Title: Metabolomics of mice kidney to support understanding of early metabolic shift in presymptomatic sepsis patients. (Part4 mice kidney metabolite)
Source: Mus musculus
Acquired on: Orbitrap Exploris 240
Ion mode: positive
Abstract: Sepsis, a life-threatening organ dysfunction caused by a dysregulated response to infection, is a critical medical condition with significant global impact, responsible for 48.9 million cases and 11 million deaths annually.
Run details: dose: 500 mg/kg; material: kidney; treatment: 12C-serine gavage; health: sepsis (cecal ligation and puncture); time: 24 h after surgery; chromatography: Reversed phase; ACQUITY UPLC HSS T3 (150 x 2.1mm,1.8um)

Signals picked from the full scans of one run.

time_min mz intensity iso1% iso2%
7.28 161.096 2.5e6 - -
7.28 843.731 1.2e6 53 -
7.28 843.982 1.2e6 - -
7.28 675.186 9.3e5 - -
7.28 675.387 9.1e5 - -
7.28 88.021 8.3e5 - -
7.28 179.107 7.2e5 - -
7.28 675.587 7.0e5 - -
7.28 151.112 6.5e5 - -
7.28 843.480 6.2e5 79 -
7.28 378.239 5.6e5 - -
7.28 181.071 5.5e5 - -
7.28 163.060 5.5e5 - -
7.28 528.376 4.4e5 - -
7.28 674.985 4.1e5 - -
7.29 211.094 2.3e6 - -
7.29 231.207 1.8e6 - -
7.29 715.414 1.1e6 - -
7.29 687.372 1.1e6 - -
7.29 824.647 1.0e6 - -
7.29 687.541 8.8e5 - -
7.29 824.845 8.8e5 - -
7.29 824.446 8.6e5 - -
7.29 225.043 8.6e5 - -
7.29 189.112 8.6e5 - -
7.29 203.128 8.2e5 - -
7.29 171.102 7.2e5 - -
7.29 133.101 5.1e5 - -
7.29 776.199 5.0e5 - -
7.29 93.070 4.1e5 - -
7.29 202.144 4.1e5 - -
7.29 223.131 4.0e5 - -
7.29 123.117 4.0e5 - -
7.30 842.052 1.8e6 - -
7.30 842.252 1.7e6 - -
7.30 841.852 1.3e6 - -
7.30 842.452 1.1e6 - -
7.30 648.925 8.5e5 - -
7.30 701.711 7.0e5 95 -
7.30 687.707 6.6e5 - -
7.30 841.651 6.3e5 76 -
7.30 701.878 6.0e5 77 -
7.30 649.068 4.8e5 - -
7.30 649.212 3.9e5 - -
7.31 367.238 1.9e6 - -
7.31 756.744 1.1e6 - -
7.31 648.782 9.3e5 - -
7.31 756.577 8.2e5 114 -
7.31 757.079 7.0e5 - -
7.31 860.126 6.3e5 123 -
7.31 648.639 6.2e5 - -
7.31 819.323 6.1e5 - -
7.31 776.252 5.5e5 - -
7.31 776.307 5.3e5 - -
7.31 776.359 4.5e5 - -
7.31 567.810 4.5e5 - -
7.31 907.891 4.0e5 - -
7.31 648.496 3.6e5 - -
7.32 443.323 1.4e6 - -
7.32 101.096 1.4e6 - -
7.32 452.241 6.2e5 - -
7.32 185.116 5.3e5 - -
7.32 83.085 4.9e5 - -
7.32 819.378 4.5e5 - -
7.32 776.412 4.4e5 - -
7.32 173.117 4.1e5 - -
7.32 819.435 3.9e5 - -
7.32 819.157 3.7e5 - -
7.33 227.125 1.7e6 - -
7.33 172.133 1.6e6 - -
7.33 155.107 7.8e5 - -
7.33 195.099 4.5e5 - -
7.34 213.160 1.1e6 - -
7.35 129.091 6.4e5 - -
7.35 723.677 4.1e5 - -
7.36 198.149 1.1e6 - -
7.36 790.453 6.0e5 - -
7.38 566.299 1.6e6 - -
7.38 651.368 1.4e6 112 -
7.38 177.127 6.1e5 - -
7.38 186.149 3.8e5 - -
7.39 255.207 2.1e6 - -
7.39 89.071 1.2e6 - -
7.39 767.957 4.2e5 100 -
7.40 254.173 2.4e6 - -
7.40 207.159 1.1e6 - -
7.40 183.138 1.1e6 - -
7.40 222.146 9.1e5 - -
7.40 95.085 9.1e5 - -
7.40 201.149 6.4e5 - -
7.40 165.127 4.5e5 - -
7.41 243.088 2.7e6 - -
7.41 265.070 1.8e6 - -
7.41 289.212 1.2e6 - -
7.41 225.043 7.1e5 - -
7.42 744.686 6.5e5 - -
7.42 819.268 4.1e5 - -
7.43 350.181 2.1e6 - -
7.43 355.137 1.3e6 - -
7.43 847.943 9.2e5 - -
7.43 857.075 3.7e5 - -
7.44 761.906 2.3e6 82 -
7.44 761.738 2.0e6 107 -
7.44 914.486 8.8e5 - -
7.45 652.556 2.4e6 - -
7.45 372.286 1.1e6 - -
7.45 543.463 1.1e6 - -
7.45 914.286 1.1e6 - -
7.45 728.607 7.8e5 - -
7.45 753.729 6.7e5 - -
7.45 761.572 6.3e5 - -
7.45 830.420 4.4e5 - -
7.46 830.166 4.9e5 - -
7.47 309.227 1.8e6 - -
7.47 807.448 1.5e6 121 -
7.47 748.219 1.0e6 - -
7.47 479.321 9.8e5 - -
7.47 722.899 7.3e5 - -
7.50 963.544 2.3e6 - -
7.50 963.293 1.6e6 108 -
7.50 646.195 9.0e5 - -
7.50 551.028 8.8e5 - -
7.50 847.857 8.4e5 - -
7.50 550.885 7.8e5 - -
7.50 692.208 6.3e5 - -
7.50 830.849 6.0e5 - -
7.51 562.908 2.5e6 - -
7.51 563.510 2.0e6 - -
7.51 78.182 1.6e6 - -
7.51 709.130 1.6e6 - -
7.51 717.115 1.3e6 - -
7.51 603.354 1.1e6 - -
7.51 717.364 1.1e6 - -
7.51 945.173 1.0e6 102 -
7.51 625.336 1.0e6 - -
7.51 708.881 8.5e5 132 -
7.51 646.362 8.0e5 - -
7.51 781.418 5.9e5 - -
7.52 856.801 6.3e5 - -
7.56 872.528 1.6e6 45 -
7.56 212.165 1.2e6 - -
7.57 158.027 1.2e6 - -
7.57 236.072 1.2e6 - -
7.59 214.180 1.9e6 - -
7.59 268.188 8.3e5 - -
7.59 109.065 5.9e5 - -
7.59 823.053 3.7e5 - -
7.60 287.149 2.0e6 - -
7.60 347.170 1.1e6 - -
7.60 779.406 4.2e5 - -
7.61 799.049 2.7e6 - -
7.61 878.650 2.3e6 - -
7.61 799.139 2.1e6 - -
7.61 798.957 2.1e6 - -
7.61 798.866 2.1e6 - -
7.61 878.854 2.0e6 - -
7.61 798.776 1.9e6 - -
7.61 878.752 1.8e6 - -
7.61 799.230 1.6e6 - -
7.61 878.551 1.6e6 - -
7.61 878.454 1.3e6 123 -
7.61 732.546 1.1e6 - -
7.61 207.138 1.1e6 - -
7.61 732.462 9.3e5 - -
7.61 732.628 8.7e5 - -
7.61 799.323 8.5e5 - -
7.61 732.376 8.0e5 - -
7.61 879.053 7.9e5 - -
7.61 798.596 7.9e5 - -
7.61 772.472 5.1e5 - -
7.61 879.156 4.9e5 - -
7.62 203.128 1.6e6 - -
7.62 798.685 9.7e5 - -
7.62 225.110 6.9e5 - -
7.62 185.117 4.0e5 - -
7.63 181.122 8.4e5 - -
7.64 505.317 8.3e5 - -
7.64 549.344 7.3e5 - -
7.65 381.254 1.2e6 - -
7.65 824.450 1.2e6 - -
7.65 586.184 1.1e6 - -
7.65 687.209 1.1e6 - -
7.65 592.405 1.0e6 - -
7.65 824.249 9.2e5 - -
7.65 687.043 8.7e5 117 -
7.65 824.649 8.2e5 - -
7.65 75.950 6.8e5 - -
7.66 87.044 2.4e6 - -
7.66 205.143 1.3e6 - -
7.66 586.040 1.0e6 - -
7.66 585.897 8.5e5 - -
7.66 692.532 8.1e5 - -
7.66 241.141 6.5e5 - -
7.66 223.133 5.7e5 - -
7.66 187.133 4.6e5 - -
7.66 692.365 3.8e5 153 -
7.67 332.161 2.3e6 - -
7.67 257.222 1.3e6 - -
7.67 337.116 8.8e5 - -
7.67 144.138 6.2e5 - -
7.67 186.149 6.0e5 - -
7.67 315.134 5.9e5 - -
7.69 384.296 9.2e5 - -
7.69 163.075 6.6e5 - -
7.69 725.404 5.5e5 - -
7.70 367.269 7.2e5 - -
7.71 259.238 1.5e6 - -
7.72 217.122 1.7e6 - -
7.73 299.062 1.5e6 - -
7.73 339.054 8.8e5 - -
7.73 233.117 3.7e5 - -
7.74 495.224 1.1e6 - -
7.74 378.213 1.0e6 - -
7.74 90.977 4.2e5 - -
7.75 810.690 2.1e6 - -
7.75 298.178 1.5e6 - -
7.75 743.132 7.5e5 - -
7.75 113.060 6.8e5 - -
7.75 227.212 6.3e5 - -
7.75 815.504 6.2e5 - -
7.76 810.507 2.7e6 - -
7.76 810.782 2.5e6 - -
7.76 891.457 2.5e6 - -
7.76 891.658 2.4e6 - -
7.76 229.180 2.3e6 - -
7.76 810.417 2.2e6 - -
7.76 891.357 2.1e6 - -
7.76 891.557 1.8e6 - -
7.76 266.152 1.7e6 - -
7.76 810.874 1.6e6 - -
7.76 243.195 1.3e6 - -
7.76 177.055 1.2e6 - -
7.76 891.258 1.1e6 146 -
7.76 810.963 1.1e6 - -
7.76 891.857 9.0e5 - -
7.76 242.211 8.6e5 - -
7.76 810.235 6.2e5 - -
7.76 249.148 6.1e5 - -
7.78 109.101 2.0e6 - -
7.78 810.327 1.5e6 - -
7.78 95.085 5.8e5 - -
7.78 127.112 5.6e5 - -
7.78 869.949 4.8e5 - -
7.78 236.907 4.1e5 - -
7.78 893.556 3.7e5 - -
7.79 241.177 9.8e5 - -
7.79 617.357 5.9e5 - -
7.81 346.222 8.1e5 - -
7.81 227.164 7.0e5 - -
7.81 219.138 3.6e5 - -
7.82 209.154 1.0e6 - -
7.82 175.112 9.7e5 - -
7.82 191.164 5.7e5 - -
7.82 753.755 3.6e5 157 -
7.82 183.138 3.6e5 - -
7.83 448.218 2.0e6 - -
7.83 225.043 1.2e6 - -
7.83 264.055 9.4e5 - -
7.83 237.079 7.7e5 - -
7.83 265.053 6.8e5 - -
7.83 215.164 4.0e5 - -
7.84 170.154 8.0e5 - -
7.84 237.157 6.6e5 - -
7.84 241.141 5.5e5 - -
7.84 240.196 4.8e5 - -
7.85 265.104 1.1e6 - -
7.85 81.070 5.7e5 - -
7.85 237.147 5.6e5 - -
7.85 308.170 5.3e5 - -
7.85 442.338 4.2e5 - -
7.86 317.243 6.0e5 - -
7.89 174.992 1.3e6 - -
7.89 534.255 8.8e5 - -
7.89 348.990 6.9e5 - -
7.89 350.987 6.2e5 - -
7.89 176.989 4.6e5 - -
7.89 254.994 4.4e5 - -
7.89 98.984 4.2e5 - -
7.93 266.139 7.6e5 - -
7.93 202.180 6.5e5 - -
7.94 242.212 4.2e5 - -
7.95 620.292 8.8e5 - -
7.97 225.149 1.5e6 - -
7.97 179.107 7.7e5 - -
7.98 81.070 1.2e6 - -
7.98 139.148 1.2e6 - -
7.98 177.127 9.2e5 - -
7.98 309.204 6.8e5 - -
7.98 135.080 5.8e5 - -
7.98 97.101 5.6e5 - -
8.01 371.241 1.3e6 - -
8.01 209.154 1.2e6 - -
8.02 225.196 1.1e6 - -
8.02 376.298 7.7e5 - -
8.02 228.269 7.0e5 - -
8.04 198.185 7.1e5 - -
8.04 299.062 4.2e5 - -
8.06 288.290 1.0e6 - -
8.07 119.086 1.1e6 - -
8.07 227.201 6.8e5 - -
8.07 281.138 5.6e5 - -
8.08 302.269 1.6e6 - -
8.08 249.206 1.5e6 16 -
8.08 437.194 1.3e6 29 -
8.08 446.254 8.1e5 - -
8.08 359.316 6.9e5 - -
8.08 453.168 4.5e5 - -
8.08 460.270 4.4e5 - -
8.08 173.154 3.7e5 - -
8.09 219.138 8.1e5 - -
8.09 254.211 4.1e5 - -
8.09 341.305 4.0e5 - -
8.11 381.298 1.7e6 25 -
8.11 230.248 7.1e5 - -
8.11 217.122 5.5e5 - -
8.11 214.253 4.8e5 - -
8.11 225.128 3.8e5 - -
8.11 283.188 3.6e5 - -
8.14 171.102 1.8e6 - -
8.14 129.055 7.1e5 - -
8.14 189.112 6.4e5 - -
8.14 430.347 5.2e5 - -
8.14 706.329 4.6e5 - -
8.14 253.180 4.3e5 - -
8.14 143.070 4.1e5 - -
8.15 227.164 2.0e6 12 -
8.15 209.154 1.6e6 14 -
8.15 249.146 9.7e5 - -
8.15 135.117 4.3e5 - -
8.15 177.127 4.1e5 - -
8.15 200.237 3.9e5 - -
8.15 195.138 3.7e5 - -
8.16 256.227 2.7e6 15 -
8.16 135.080 1.4e6 - -
8.16 278.209 1.2e6 14 -
8.16 221.117 1.2e6 - -
8.16 290.269 1.0e6 - -
8.16 310.235 9.0e5 - -
8.16 277.180 8.9e5 - -
8.16 149.096 7.2e5 - -
8.16 201.128 4.1e5 - -
8.17 172.170 2.1e6 - -
8.18 387.193 3.8e5 - -
8.21 347.125 1.5e6 21 -
8.21 311.128 5.3e5 - -
8.23 230.248 4.7e5 - -
8.25 149.023 1.3e6 - -
8.25 177.055 7.3e5 - -
8.25 163.039 4.5e5 - -
8.25 251.127 4.2e5 - -
8.26 623.388 1.4e6 - -
8.26 239.162 1.2e6 - -
8.26 601.877 1.0e6 - -
8.26 111.117 9.3e5 - -
8.26 263.082 5.2e5 - -
8.26 203.143 4.6e5 - -
8.27 579.362 1.6e6 - -
8.27 557.850 1.1e6 38 -
8.27 535.837 1.1e6 37 -
8.27 229.143 8.7e5 - -
8.27 304.300 7.2e5 - -
8.27 99.008 4.2e5 - -
8.28 337.075 1.6e6 21 -
8.28 315.093 1.5e6 - -
8.28 469.296 1.2e6 55 -
8.28 299.062 9.6e5 - -
8.28 513.824 9.2e5 - -
8.28 224.062 9.1e5 - -
8.28 491.811 8.9e5 - -
8.28 298.082 8.1e5 - -
8.28 332.120 7.5e5 - -
8.28 447.283 7.3e5 - -
8.28 225.061 7.1e5 - -
8.28 430.888 4.9e5 - -
8.28 299.079 4.4e5 - -
8.28 432.885 3.5e5 - -
8.29 288.290 1.7e6 17 -
8.29 288.253 6.9e5 - -
8.29 268.227 6.3e5 - -
8.29 744.453 5.3e5 - -
8.29 788.480 4.9e5 - -
8.30 656.401 4.3e5 - -
8.31 567.364 3.7e5 - -
8.32 325.201 5.6e5 - -
8.32 689.427 5.0e5 69 -
8.32 185.154 4.3e5 - -
8.32 167.143 3.6e5 - -
8.33 623.388 2.0e6 76 -
8.33 645.401 1.5e6 69 -
8.33 667.414 8.4e5 73 -
8.34 249.183 1.0e6 - -
8.34 209.190 7.9e5 - -
8.34 191.179 7.5e5 - -
8.34 297.204 6.5e5 - -
8.34 337.271 4.3e5 - -
8.36 327.078 2.6e6 19 -
8.36 310.201 7.2e5 - -
8.36 682.291 5.3e5 - -
8.37 447.283 2.4e6 48 -
8.37 832.506 1.3e6 52 14
